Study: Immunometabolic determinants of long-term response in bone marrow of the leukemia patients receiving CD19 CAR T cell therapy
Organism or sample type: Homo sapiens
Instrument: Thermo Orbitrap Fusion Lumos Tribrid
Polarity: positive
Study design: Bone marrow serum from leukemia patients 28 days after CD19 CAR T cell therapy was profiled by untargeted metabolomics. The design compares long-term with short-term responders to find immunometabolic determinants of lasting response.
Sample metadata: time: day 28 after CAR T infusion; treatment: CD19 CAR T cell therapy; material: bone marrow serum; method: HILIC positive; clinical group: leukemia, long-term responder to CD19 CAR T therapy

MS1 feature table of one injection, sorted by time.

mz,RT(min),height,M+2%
196.951,11.46,3.5e5,-
123.055,11.47,1.8e5,-
309.992,11.47,1.7e5,-
278.954,11.49,2.3e5,-
96.044,11.51,1.6e5,-
89.060,11.53,4.2e5,-
239.149,11.54,8.3e5,-
126.136,11.55,1.0e6,-
104.992,11.56,7.2e5,-
236.184,11.58,7.3e5,-
240.144,11.58,3.4e5,-
87.044,11.58,2.3e5,-
261.243,11.58,2.1e5,-
269.210,11.58,1.9e5,-
125.107,11.59,7.6e5,-
284.171,11.59,2.5e5,-
355.246,11.59,1.7e5,-
131.070,11.59,1.6e5,-
126.136,11.60,9.5e5,-
283.225,11.63,2.7e5,-
319.284,11.64,2.4e5,-
336.311,11.64,2.3e5,-
227.201,11.64,1.9e5,-
223.118,11.65,4.3e5,-
322.295,11.65,3.2e5,-
308.280,11.66,6.0e5,-
352.306,11.66,3.8e5,-
196.126,11.66,3.3e5,-
133.086,11.66,2.3e5,-
335.279,11.67,4.0e5,-
305.269,11.67,3.2e5,-
125.107,11.68,7.8e5,-
126.136,11.69,9.6e5,-
291.253,11.69,8.3e5,-
186.995,11.69,3.0e5,-
371.316,11.69,2.7e5,-
126.091,11.70,4.6e5,-
149.060,11.70,2.2e5,-
175.097,11.70,1.9e5,-
274.274,11.71,2.6e5,-
391.284,11.71,2.5e5,-
118.086,11.79,3.4e5,-
126.136,11.83,1.0e6,-
126.136,11.90,9.7e5,-
80.131,12.00,6.3e5,-
83.060,12.01,5.2e5,-
680.480,12.06,2.5e5,-
118.086,12.08,3.0e5,-
74.096,12.09,7.1e5,-
663.454,12.10,6.9e5,11
537.395,12.11,1.7e5,-
83.060,12.12,5.3e5,-
126.136,12.13,9.0e5,-
241.023,12.15,4.2e5,-
236.998,12.15,2.8e5,-
142.948,12.18,1.7e5,-
124.087,12.19,3.0e5,-
126.136,12.23,8.5e5,-
118.086,12.25,3.2e5,-
279.093,12.27,4.0e5,-
74.096,12.28,6.8e5,-
126.136,12.30,7.9e5,-
126.136,12.36,8.3e5,-
83.060,12.41,4.9e5,-
74.096,12.43,7.8e5,-
126.136,12.44,7.8e5,-
264.153,12.44,3.5e5,-
83.060,12.49,5.4e5,-
124.087,12.51,3.7e5,-
83.060,12.54,5.2e5,-
74.096,12.55,7.7e5,-
264.153,12.56,3.3e5,-
124.087,12.59,4.3e5,-
126.136,12.65,8.7e5,-
146.980,12.65,1.7e5,-
74.096,12.67,7.4e5,-
250.178,12.67,3.2e5,-
124.087,12.68,4.2e5,-
126.136,12.70,8.0e5,-
144.982,12.71,3.6e5,-
74.096,12.73,8.0e5,-
126.136,12.74,8.1e5,-
83.060,12.74,6.2e5,-
122.096,12.75,3.1e5,-
118.086,12.80,3.2e5,-
74.096,12.85,8.2e5,-
104.107,12.85,5.3e5,-
83.060,12.90,6.0e5,-
124.087,12.90,5.2e5,-
126.136,12.91,8.3e5,-
118.086,12.92,3.3e5,-
81.045,12.93,3.7e5,-
83.060,12.94,6.1e5,-
74.096,12.95,9.1e5,-
162.907,12.95,3.9e5,-
220.108,12.96,1.6e5,-
126.136,12.99,8.5e5,-
83.060,13.00,6.4e5,-
124.087,13.00,4.9e5,-
74.096,13.04,9.4e5,-
80.131,13.04,5.5e5,-
124.087,13.06,5.1e5,-
104.107,13.07,4.7e5,-
122.096,13.08,3.9e5,-
83.060,13.10,6.8e5,-
74.096,13.11,9.6e5,-
126.136,13.12,8.3e5,-
114.091,13.14,3.4e5,-
104.107,13.15,5.8e5,-
122.096,13.15,4.0e5,-
124.087,13.17,5.4e5,-
83.060,13.18,7.3e5,-
126.136,13.19,7.8e5,-
81.045,13.19,4.4e5,-
124.087,13.22,5.2e5,-
104.107,13.29,6.1e5,-
74.096,13.30,9.4e5,-
83.060,13.32,8.2e5,-
114.091,13.32,3.9e5,-
124.087,13.34,6.1e5,-
74.096,13.37,1.1e6,-
266.173,13.37,3.3e5,-
83.060,13.41,7.5e5,-
124.087,13.44,5.6e5,-
83.060,13.46,8.5e5,-
74.096,13.46,9.6e5,-
126.136,13.46,8.9e5,-
124.087,13.48,6.3e5,-
114.091,13.48,4.7e5,-
104.107,13.49,8.2e5,-
178.290,13.52,2.2e5,-
74.096,13.53,1.0e6,-
104.107,13.55,6.7e5,-
126.136,13.56,7.6e5,-
83.060,13.58,8.3e5,-
122.096,13.60,4.2e5,-
264.173,13.65,2.0e5,-
114.091,13.67,4.2e5,-
126.136,13.68,8.7e5,-
104.107,13.74,8.4e5,-
126.136,13.76,8.4e5,-
74.096,13.77,1.0e6,-
122.096,13.78,4.4e5,-
80.131,13.79,5.4e5,-
126.136,13.81,7.8e5,-
83.060,13.82,9.3e5,-
122.096,13.83,4.9e5,-
114.091,13.86,4.4e5,-
104.107,13.89,7.8e5,-
80.131,13.91,4.9e5,-
74.096,13.93,1.1e6,-
124.087,13.94,7.1e5,-
81.045,13.94,4.4e5,-
126.136,13.95,8.0e5,-
83.060,13.98,1.0e6,-
124.087,14.01,7.3e5,-
104.107,14.07,1.1e6,-
124.087,14.07,7.4e5,-
186.995,14.07,2.7e5,-
74.096,14.10,1.1e6,-
122.096,14.11,5.3e5,-
114.091,14.14,5.2e5,-
74.096,14.17,1.1e6,-
80.131,14.17,5.0e5,-
104.107,14.18,1.1e6,-
124.087,14.19,7.7e5,-
126.136,14.24,7.3e5,-
268.998,14.24,4.9e5,-
261.131,14.24,3.2e5,-
122.096,14.25,5.3e5,-
124.087,14.28,8.7e5,-
104.107,14.28,7.7e5,-
114.091,14.30,5.8e5,-
122.096,14.35,5.3e5,-
81.045,14.35,5.0e5,-
104.107,14.36,9.7e5,-
126.136,14.36,7.3e5,-
264.173,14.36,2.5e5,-
86.096,14.37,4.2e5,-
130.159,14.37,2.7e5,-
114.091,14.38,5.7e5,-
83.060,14.40,1.1e6,-
178.288,14.42,2.1e5,-
114.091,14.45,5.9e5,-
264.173,14.50,2.2e5,-
114.091,14.51,5.7e5,-
80.131,14.53,4.8e5,-
122.096,14.54,5.5e5,-
81.045,14.54,4.7e5,-
104.107,14.58,7.1e5,-
186.995,14.58,1.6e5,-
264.153,14.63,5.8e5,-
122.096,14.64,6.2e5,-
81.045,14.64,4.3e5,-
104.107,14.66,8.6e5,-
83.060,14.67,1.2e6,-
122.096,14.68,5.9e5,-
264.147,14.68,3.1e5,-
253.105,14.69,5.3e5,-
126.111,14.69,1.7e5,-
114.091,14.70,6.2e5,-
80.131,14.70,4.6e5,-
416.264,14.71,2.4e5,-
81.045,14.72,4.5e5,-
74.096,14.76,1.1e6,-
104.107,14.76,6.3e5,-
202.217,14.76,2.4e5,-
186.995,14.76,2.1e5,-
80.131,14.77,5.5e5,-
207.124,14.78,1.6e5,-
74.096,14.81,1.2e6,-
248.128,14.81,2.5e5,-
267.084,14.81,1.9e5,-
172.133,14.81,1.7e5,-
262.144,14.82,5.4e5,-
350.158,14.82,3.0e5,-
253.020,14.82,2.8e5,-
95.086,14.82,2.4e5,-
249.160,14.82,1.8e5,-
109.101,14.82,1.8e5,-
250.025,14.83,1.7e5,-
266.139,14.84,9.7e5,-
139.123,14.84,4.1e5,-
220.133,14.84,3.8e5,-
124.087,14.84,9.2e5,-
122.096,14.84,7.3e5,-
80.131,14.84,4.4e5,-
121.065,14.84,2.8e5,-
128.071,14.84,1.8e5,-
126.136,14.86,6.9e5,-
91.054,14.86,2.8e5,-
460.203,14.87,3.4e5,-
228.020,14.87,2.9e5,-
336.326,14.87,2.1e5,-
292.118,14.87,2.0e5,-
395.206,14.88,2.0e5,-
532.251,14.89,1.5e6,-
288.253,14.89,1.2e6,-
294.134,14.89,1.1e6,-
149.096,14.89,1.1e6,-
226.180,14.89,9.3e5,-
285.094,14.89,9.0e5,-
228.196,14.89,8.8e5,-
114.091,14.89,7.9e5,-
244.191,14.89,5.1e5,-
270.103,14.89,4.9e5,-
279.142,14.89,3.6e5,-
209.154,14.89,3.3e5,-
400.254,14.89,3.2e5,-
280.154,14.89,2.9e5,-
356.168,14.89,2.8e5,-
362.157,14.89,2.6e5,-
118.065,14.89,2.6e5,-
261.160,14.89,2.4e5,-
575.255,14.89,1.9e5,-
328.110,14.89,1.8e5,-
276.196,14.89,1.7e5,-
123.080,14.89,2.4e5,-
112.076,14.90,3.3e5,-
238.144,14.90,3.0e5,-
537.191,14.90,1.8e5,-
377.166,14.91,8.1e5,-
194.118,14.91,4.7e5,-
380.168,14.91,4.1e5,-
222.113,14.91,3.0e5,-
203.062,14.91,2.9e5,-
147.080,14.91,2.5e5,-
198.185,14.91,2.1e5,-
230.140,14.91,2.0e5,-
177.091,14.91,1.9e5,-
438.379,14.91,1.9e5,-
312.115,14.92,3.1e5,-
258.206,14.92,2.3e5,-
219.057,14.92,2.2e5,-
156.113,14.93,3.1e5,-
74.096,14.94,1.2e6,-
229.004,14.94,6.4e5,-
445.177,14.94,4.5e5,-
280.137,14.94,4.4e5,-
484.254,14.94,3.6e5,-
208.170,14.94,2.9e5,-
264.173,14.94,2.5e5,-
138.091,14.94,1.9e5,-
97.065,14.94,1.7e5,-
399.251,14.95,1.5e6,-
264.176,14.95,3.4e5,-
378.170,14.95,2.6e5,-
104.107,14.96,7.8e5,-
97.076,14.96,3.1e5,-
165.113,14.96,2.2e5,-
210.993,14.97,1.5e6,-
122.096,14.97,8.7e5,-
352.321,14.97,3.7e5,-
427.167,14.97,2.4e5,-
147.055,14.97,1.9e5,-
251.185,14.97,1.7e5,-
